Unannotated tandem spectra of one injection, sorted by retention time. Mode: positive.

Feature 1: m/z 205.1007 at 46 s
m/e	rel_int
115.0541	4
117.0584	6
118.0652	10
144.0800	7
146.0604	23
147.0608	8
159.0920	11
170.0571	5
188.0705	100
189.0727	14

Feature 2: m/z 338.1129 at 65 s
m/e	rel_int
142.0657	61
149.0597	53
150.0785	61
181.0789	64
183.0965	100
188.0725	61
257.9760	61

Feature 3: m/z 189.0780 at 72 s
m/e	rel_int
115.0534	29
117.0565	13
118.0651	30
143.0726	16
144.0794	36
145.0841	15
146.0593	100
147.0640	19
170.0606	13
189.0761	19

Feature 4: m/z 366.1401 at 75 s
m/e	rel_int
118.0651	41
143.0698	20
158.9823	25
183.0980	24
188.0733	20
212.1118	20
243.1083	21
304.0986	23
349.9393	20
366.1391	100

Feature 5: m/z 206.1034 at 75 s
m/e	rel_int
115.0534	10
117.0583	5
118.0660	5
142.0653	5
143.0715	6
144.0807	7
146.0596	25
159.0914	5
188.0711	100
189.0734	11

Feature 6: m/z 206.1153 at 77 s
m/e	rel_int
115.0555	13
117.0586	10
118.0652	18
142.0649	5
143.0722	9
144.0801	9
146.0604	49
159.0895	11
188.0713	100
189.0731	20

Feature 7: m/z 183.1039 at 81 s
m/e	rel_int
93.0680	62
96.9768	50
97.9686	93
115.0757	60
125.0954	53
128.9335	53
133.0281	100
141.9594	98
143.9891	50
163.9397	50

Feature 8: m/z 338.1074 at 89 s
m/e	rel_int
112.9910	29
183.0993	28
188.0392	28
191.1106	26
245.0716	29
256.2706	31
291.0974	26
321.1064	67
338.1077	100

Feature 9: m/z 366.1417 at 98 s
m/e	rel_int
118.1415	11
161.0597	11
164.9151	12
181.0898	12
243.1025	17
279.1134	14
301.1382	12
310.9986	15
366.1371	100

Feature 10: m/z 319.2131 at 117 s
m/e	rel_int
86.9909	4
111.0467	5
127.9805	4
169.0824	5
171.0994	100
172.1019	11
207.0778	5
224.1468	4
259.9469	4
309.1537	4

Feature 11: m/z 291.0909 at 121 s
m/e	rel_int
119.0509	13
123.0438	70
139.0390	100
147.0443	37
165.0542	38
166.0534	12
169.0437	11
207.0643	24
233.0711	26
251.0784	14

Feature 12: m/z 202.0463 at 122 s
m/e	rel_int
98.0705	2
131.0612	14
133.0591	2
140.1049	2
155.1032	2
156.1438	2
158.1179	3
175.0318	7
176.0399	2
202.0439	100

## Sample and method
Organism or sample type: Homo sapiens
Mass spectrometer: maXis
Preparation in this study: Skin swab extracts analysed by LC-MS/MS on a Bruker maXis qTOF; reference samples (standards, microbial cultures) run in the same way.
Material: skin swab
Project: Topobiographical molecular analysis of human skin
